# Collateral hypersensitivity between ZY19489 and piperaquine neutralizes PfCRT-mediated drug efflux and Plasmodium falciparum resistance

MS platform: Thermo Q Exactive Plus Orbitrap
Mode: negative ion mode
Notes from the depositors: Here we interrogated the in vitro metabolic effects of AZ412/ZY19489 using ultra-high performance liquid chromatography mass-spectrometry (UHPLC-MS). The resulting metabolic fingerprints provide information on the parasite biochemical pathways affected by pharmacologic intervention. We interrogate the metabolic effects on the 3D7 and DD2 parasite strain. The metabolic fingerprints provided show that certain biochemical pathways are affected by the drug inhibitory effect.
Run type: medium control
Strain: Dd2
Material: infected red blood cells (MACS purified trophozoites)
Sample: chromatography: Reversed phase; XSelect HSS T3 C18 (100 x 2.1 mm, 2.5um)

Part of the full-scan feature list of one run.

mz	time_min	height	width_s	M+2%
386.218	18.99	8.3e4	11	-
519.345	18.99	7.4e4	3	-
430.224	18.99	7.3e4	5	-
498.355	18.99	6.2e4	4	-
401.215	19.00	4.1e5	6	36
331.180	19.00	2.7e5	12	-
293.164	19.00	2.5e5	6	-
310.167	19.00	2.4e5	38	-
280.156	19.00	2.4e5	15	-
392.209	19.00	1.9e5	6	-
429.207	19.00	1.1e5	6	-
473.214	19.00	8.6e4	5	-
317.164	19.00	7.1e4	5	-
554.381	19.00	6.3e4	5	-
257.187	19.01	4.4e5	6	-
324.182	19.01	1.9e5	29	-
314.153	19.01	1.1e5	6	-
388.271	19.01	6.2e4	4	-
580.470	19.02	1.0e5	5	-
420.276	19.02	7.9e4	3	-
295.161	19.02	7.7e4	5	-
301.214	19.03	4.0e5	6	-
271.203	19.03	1.1e5	19	-
376.177	19.03	9.7e4	6	-
434.311	19.03	6.5e4	11	-
481.402	19.04	5.2e5	5	-
412.271	19.04	1.9e5	11	-
277.169	19.04	1.1e5	5	-
372.276	19.04	8.9e4	7	-
388.227	19.04	7.8e4	8	-
342.265	19.04	7.3e4	5	-
359.256	19.05	6.0e5	6	-
370.224	19.05	3.9e5	6	-
308.187	19.05	2.9e5	35	-
318.905	19.05	2.7e5	4	-
316.908	19.05	2.2e5	4	-
429.297	19.05	1.7e5	6	-
320.902	19.05	1.5e5	4	-
277.193	19.05	1.2e5	13	-
346.180	19.05	1.1e5	5	-
566.454	19.05	1.0e5	6	-
406.243	19.05	8.3e4	11	-
307.180	19.05	7.3e4	5	-
336.215	19.05	7.0e4	5	-
299.234	19.06	3.7e5	7	-
303.193	19.06	3.3e5	6	-
328.177	19.06	2.3e5	7	-
424.307	19.06	1.3e5	8	-
427.355	19.06	9.4e4	12	-
483.381	19.06	8.9e4	9	-
309.255	19.06	7.0e4	3	-
579.402	19.07	9.1e4	12	-
581.418	19.07	8.3e4	5	-
493.365	19.08	7.3e4	6	-
424.355	19.08	7.2e4	8	-
353.049	19.08	6.4e4	4	-
382.308	19.09	2.1e5	6	-
509.360	19.09	2.1e5	6	-
437.339	19.09	7.0e4	16	-
345.203	19.09	6.9e4	8	-
442.318	19.09	6.3e4	6	-
453.370	19.10	5.7e5	8	-
347.181	19.10	1.1e5	5	-
292.156	19.10	1.1e5	50	-
524.371	19.10	1.0e5	5	-
393.349	19.11	3.1e5	8	-
293.188	19.11	2.6e5	7	-
388.246	19.11	1.9e5	11	-
565.423	19.11	1.7e5	5	-
369.981	19.11	1.5e5	4	-
277.145	19.11	9.3e4	6	-
315.182	19.11	8.6e4	8	-
360.293	19.11	8.5e4	12	-
363.206	19.11	8.0e4	13	-
429.326	19.11	7.9e4	7	-
470.397	19.11	6.5e4	6	-
348.218	19.12	4.5e5	22	-
388.233	19.12	3.1e5	6	-
395.292	19.12	2.3e5	8	-
384.195	19.12	2.2e5	9	31
336.195	19.12	1.8e5	23	-
310.276	19.12	1.1e5	7	-
387.323	19.12	9.4e4	6	-
281.187	19.13	2.3e5	14	-
387.236	19.13	1.5e5	6	-
335.170	19.13	6.2e4	11	-
309.182	19.14	1.5e5	8	-
352.190	19.14	1.2e5	5	-
262.145	19.14	1.2e5	8	-
638.954	19.14	7.7e4	5	-
327.229	19.15	3.1e5	12	-
353.318	19.15	2.0e5	7	-
283.155	19.15	1.4e5	5	-
402.206	19.15	1.3e5	14	-
376.234	19.15	1.3e5	5	-
340.286	19.15	1.3e5	8	-
497.397	19.15	1.2e5	6	-
352.286	19.15	8.2e4	6	-
291.185	19.15	2.6e5	12	33
255.208	19.15	2.5e5	14	-
250.145	19.15	2.4e5	12	-
401.339	19.15	2.1e5	13	-
251.213	19.15	1.6e5	5	-
409.344	19.15	1.4e5	6	-
368.208	19.15	1.2e5	50	-
329.209	19.15	9.6e4	17	-
447.337	19.15	7.5e4	5	-
361.214	19.15	6.8e4	26	-
357.240	19.16	4.4e5	15	-
457.402	19.16	3.0e5	27	-
469.365	19.16	2.3e5	8	-
471.381	19.16	1.4e5	8	-
413.339	19.16	1.2e5	9	-
443.386	19.16	8.6e4	8	-
304.169	19.17	2.6e5	11	30
525.391	19.17	1.6e5	6	-
527.407	19.17	7.3e4	4	-
420.200	19.17	7.0e4	5	-
485.360	19.18	4.1e5	4	-
308.260	19.18	1.4e5	6	-
511.376	19.18	1.3e5	5	-
376.193	19.18	1.0e5	4	-
322.276	19.18	9.3e4	6	-
422.365	19.18	9.2e4	6	-
539.371	19.18	7.7e4	8	-
375.197	19.18	6.7e4	3	-
498.392	19.18	6.5e4	5	-
338.271	19.19	4.7e5	5	-
347.205	19.19	4.2e5	6	24
291.172	19.19	2.6e5	5	-
278.153	19.19	2.1e5	6	-
250.218	19.19	1.7e5	5	-
345.240	19.19	1.6e5	10	-
393.240	19.19	1.2e5	39	-
469.329	19.19	1.2e5	6	-
360.259	19.19	1.2e5	9	-
267.172	19.19	1.0e5	9	-
369.248	19.19	8.4e4	32	-
482.386	19.19	8.3e4	6	-
541.386	19.19	8.0e4	6	-
332.187	19.19	7.6e4	31	-
419.204	19.19	7.6e4	5	-
542.418	19.19	7.3e4	3	-
280.150	19.19	7.2e4	4	-
362.230	19.19	7.0e4	5	-
367.297	19.20	5.8e5	18	-
553.386	19.20	3.3e5	4	-
524.407	19.20	9.3e4	4	-
592.434	19.20	6.3e4	3	-
490.264	19.20	6.3e4	3	-
368.317	19.21	4.8e5	5	-
416.228	19.21	4.2e5	5	-
346.180	19.21	2.5e5	5	-
372.220	19.21	2.3e5	5	-
335.198	19.21	1.1e5	8	-
370.235	19.21	1.0e5	5	-
621.413	19.21	9.8e4	4	-
381.313	19.21	7.4e4	6	-
593.418	19.21	6.9e4	4	-
334.251	19.22	6.0e5	6	-
317.200	19.22	3.7e5	6	33
415.231	19.22	1.9e5	5	-
367.224	19.22	1.3e5	47	-
306.172	19.22	9.4e4	43	-
329.245	19.23	4.1e5	7	-
290.153	19.23	1.2e5	5	-
316.169	19.24	3.3e5	14	32
415.355	19.25	2.1e5	6	-
444.973	19.25	1.5e5	5	-
293.176	19.25	1.5e5	5	-
434.311	19.25	1.1e5	5	-
305.201	19.25	8.2e4	5	-
336.219	19.26	2.6e5	23	-
254.213	19.26	1.2e5	6	-
357.313	19.26	1.0e5	11	-
327.266	19.26	7.6e4	9	-
283.239	19.26	7.3e4	8	-
397.308	19.27	2.7e5	7	-
252.197	19.27	2.1e5	21	-
423.360	19.27	1.8e5	6	-
361.227	19.27	1.3e5	16	-
313.166	19.27	1.2e5	5	-
323.198	19.27	8.5e4	49	-
322.216	19.27	8.1e4	6	-
394.294	19.27	7.4e4	5	-
294.172	19.28	5.4e5	20	-
374.309	19.28	4.5e5	6	-
346.260	19.28	3.5e5	5	-
327.201	19.28	1.5e5	15	-
373.312	19.28	1.1e5	5	-
418.316	19.28	1.1e5	5	-
397.235	19.28	8.0e4	62	-
332.245	19.29	3.9e5	5	-
281.176	19.29	2.3e5	8	-
350.175	19.29	8.2e4	6	-
356.281	19.29	6.7e4	4	-
395.328	19.30	1.7e5	6	-
309.255	19.31	4.9e5	5	-
264.137	19.31	2.6e5	5	-
384.312	19.31	8.2e4	9	-
